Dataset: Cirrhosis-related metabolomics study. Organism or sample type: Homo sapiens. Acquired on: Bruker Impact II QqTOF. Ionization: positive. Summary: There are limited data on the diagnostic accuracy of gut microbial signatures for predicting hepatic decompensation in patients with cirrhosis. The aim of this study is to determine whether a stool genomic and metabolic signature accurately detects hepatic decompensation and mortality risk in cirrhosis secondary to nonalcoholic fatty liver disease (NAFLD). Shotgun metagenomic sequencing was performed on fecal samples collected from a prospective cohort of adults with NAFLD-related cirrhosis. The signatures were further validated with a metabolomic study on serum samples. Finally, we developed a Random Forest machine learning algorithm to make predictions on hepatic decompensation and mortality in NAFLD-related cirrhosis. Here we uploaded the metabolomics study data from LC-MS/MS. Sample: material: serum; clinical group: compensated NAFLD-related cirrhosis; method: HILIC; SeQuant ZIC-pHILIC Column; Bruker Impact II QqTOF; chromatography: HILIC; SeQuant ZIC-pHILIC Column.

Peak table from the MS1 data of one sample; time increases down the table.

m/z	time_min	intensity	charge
747.505	17.23	1.4e3	-
654.059	17.23	1.1e3	-
793.104	17.23	1.0e3	-
862.998	17.23	8.7e2	-
613.054	17.23	7.3e2	-
119.007	17.23	6.1e2	-
262.981	17.23	4.5e2	-
695.060	17.28	1.1e3	-
993.518	17.28	1.0e3	-
777.063	17.28	9.2e2	-
870.007	17.33	2.6e3	2
952.011	17.33	2.0e3	2
943.019	17.33	1.1e3	-
838.691	17.33	7.9e2	-
945.000	17.33	7.6e2	-
916.349	17.33	4.9e2	-
830.007	17.38	2.5e3	-
911.512	17.38	1.3e3	-
584.997	17.38	1.2e3	-
998.023	17.38	6.5e2	-
789.991	17.38	5.6e2	-
986.006	17.38	4.7e2	-
870.687	17.43	1.6e3	-
843.353	17.43	1.5e3	-
838.348	17.43	1.4e3	3
893.354	17.43	1.3e3	-
815.686	17.43	1.3e3	-
502.993	17.43	1.3e3	-
975.692	17.43	1.1e3	-
898.359	17.43	1.1e3	-
866.018	17.43	1.0e3	3
755.516	17.43	7.1e2	-
816.354	17.43	6.1e2	-
625.984	17.43	6.1e2	-
943.346	17.43	5.3e2	-
760.918	17.43	4.7e2	-
897.692	17.48	2.3e3	-
979.696	17.48	2.1e3	3
186.977	17.48	2.1e3	-
952.364	17.48	2.0e3	3
755.012	17.48	1.9e3	-
1002.359	17.48	1.6e3	-
947.687	17.48	1.6e3	3
975.360	17.48	1.5e3	-
898.022	17.48	1.4e3	-
104.961	17.48	1.1e3	-
925.695	17.48	1.1e3	-
283.014	17.48	1.0e3	-
529.025	17.48	9.6e2	-
811.011	17.48	9.3e2	-
783.678	17.48	5.7e2	-
834.015	17.48	5.3e2	-
870.357	17.54	2.4e3	-
556.011	17.54	2.1e3	2
975.024	17.54	2.1e3	-
419.993	17.54	2.1e3	-
893.017	17.54	1.9e3	-
920.354	17.54	1.7e3	-
837.518	17.54	8.2e2	-
515.302	17.54	7.5e2	-
843.691	17.54	7.1e2	-
228.982	17.54	6.6e2	-
337.990	17.54	5.1e2	-
888.681	17.54	5.0e2	-
104.980	17.59	2.4e3	-
952.355	17.59	2.3e3	-
590.003	17.59	2.1e3	-
205.005	17.59	1.4e3	-
865.684	17.59	1.4e3	-
1002.694	17.59	1.4e3	-
871.019	17.59	1.3e3	-
163.033	17.59	9.1e2	-
549.004	17.59	7.8e2	-
433.160	17.59	7.6e2	-
515.177	17.59	7.4e2	-
597.189	17.59	6.7e2	-
893.683	17.59	6.7e2	-
811.354	17.59	6.6e2	-
244.955	17.59	6.1e2	-
921.020	17.59	6.1e2	-
925.362	17.64	1.9e3	-
831.007	17.64	1.2e3	-
816.015	17.64	9.7e2	-
447.021	17.64	7.8e2	-
796.514	17.64	7.0e2	-
269.205	17.64	6.5e2	-
543.981	17.64	6.3e2	-
788.682	17.64	6.1e2	-
679.207	17.64	6.0e2	-
256.988	17.64	5.5e2	-
920.685	17.69	1.6e3	-
146.017	17.69	6.3e2	-
557.003	17.69	6.0e2	-
514.895	17.69	5.8e2	-
165.012	17.74	9.2e2	-
789.005	17.74	9.0e2	-
764.025	17.74	8.9e2	-
888.350	17.74	6.8e2	-
83.047	17.74	5.2e2	-
82.034	17.79	1.1e3	-
970.681	17.79	7.7e2	-
590.503	17.79	7.7e2	-
829.507	17.84	1.5e3	-
732.990	17.84	1.2e3	-
814.983	17.84	1.0e3	-
128.952	17.84	5.3e2	-
739.990	17.88	8.1e2	-
885.501	17.88	7.8e2	-
728.003	17.93	2.5e3	-
687.004	17.93	2.3e3	-
769.003	17.93	2.3e3	-
810.004	17.93	2.1e3	-
892.008	17.93	1.5e3	-
851.006	17.93	1.3e3	-
769.507	17.93	9.6e2	-
590.994	17.93	7.7e2	-
680.502	17.93	7.7e2	-
244.954	17.93	4.9e2	-
646.000	17.98	1.9e3	-
851.989	17.98	1.6e3	-
653.987	17.98	1.0e3	-
940.996	18.03	2.0e3	1
728.987	18.03	1.6e3	-
735.987	18.03	1.4e3	-
687.981	18.03	1.2e3	-
654.971	18.03	8.9e2	-
784.981	18.03	8.6e2	-
737.467	18.03	5.4e2	-
874.967	18.08	2.1e3	-
352.959	18.08	1.6e3	-
956.969	18.08	1.3e3	-
748.957	18.08	1.2e3	-
942.953	18.08	1.0e3	-
830.969	18.08	8.6e2	-
106.951	18.13	1.5e3	-
712.959	18.13	1.3e3	-
666.959	18.13	1.1e3	-
764.930	18.13	1.0e3	-
451.941	18.13	7.1e2	-
928.947	18.13	6.9e2	-
420.948	18.13	6.3e2	-
827.947	18.13	6.1e2	-
972.947	18.13	5.7e2	-
188.952	18.18	1.8e3	-
584.955	18.18	1.1e3	-
272.955	18.18	6.3e2	-
737.948	18.18	5.6e2	-
712.920	18.23	2.4e3	1
794.922	18.23	2.0e3	-
137.943	18.23	1.7e3	-
808.939	18.23	1.5e3	1
502.952	18.23	1.5e3	-
876.922	18.23	1.4e3	-
482.924	18.23	1.2e3	-
682.930	18.23	1.2e3	-
632.914	18.23	9.6e2	-
452.935	18.23	8.2e2	-
824.911	18.23	8.2e2	-
892.908	18.23	6.7e2	-
435.967	18.23	6.0e2	-
750.912	18.23	3.9e2	-
368.935	18.27	1.8e3	-
600.927	18.27	1.4e3	-
742.908	18.27	1.3e3	-
376.932	18.27	5.9e2	-
498.902	18.27	4.5e2	-
660.907	18.32	2.3e3	-
204.926	18.32	2.0e3	-
518.925	18.32	1.6e3	-
496.901	18.32	1.5e3	-
646.890	18.32	1.5e3	-
550.912	18.32	1.3e3	-
616.900	18.32	1.3e3	-
698.905	18.32	9.5e2	-
810.893	18.32	9.4e2	-
580.901	18.32	8.6e2	-
468.910	18.32	8.1e2	-
566.888	18.32	7.1e2	-
758.885	18.32	6.3e2	-
140.935	18.32	5.5e2	-
564.889	18.37	2.2e3	-
482.884	18.37	1.5e3	-
534.898	18.37	1.5e3	-
632.877	18.37	1.0e3	-
452.895	18.37	9.5e2	-
400.922	18.37	8.9e2	-
236.915	18.37	8.8e2	-
744.869	18.37	7.9e2	-
662.860	18.37	7.9e2	-
288.929	18.37	7.8e2	-
520.886	18.37	5.5e2	-
536.900	18.37	5.3e2	-
436.922	18.42	1.2e3	-
550.871	18.42	1.1e3	-
594.876	18.42	6.3e2	-
414.897	18.47	1.1e3	-
332.894	18.47	9.1e2	-
484.881	18.51	5.9e2	-
304.902	18.51	7.4e2	-
400.882	18.51	6.7e2	-
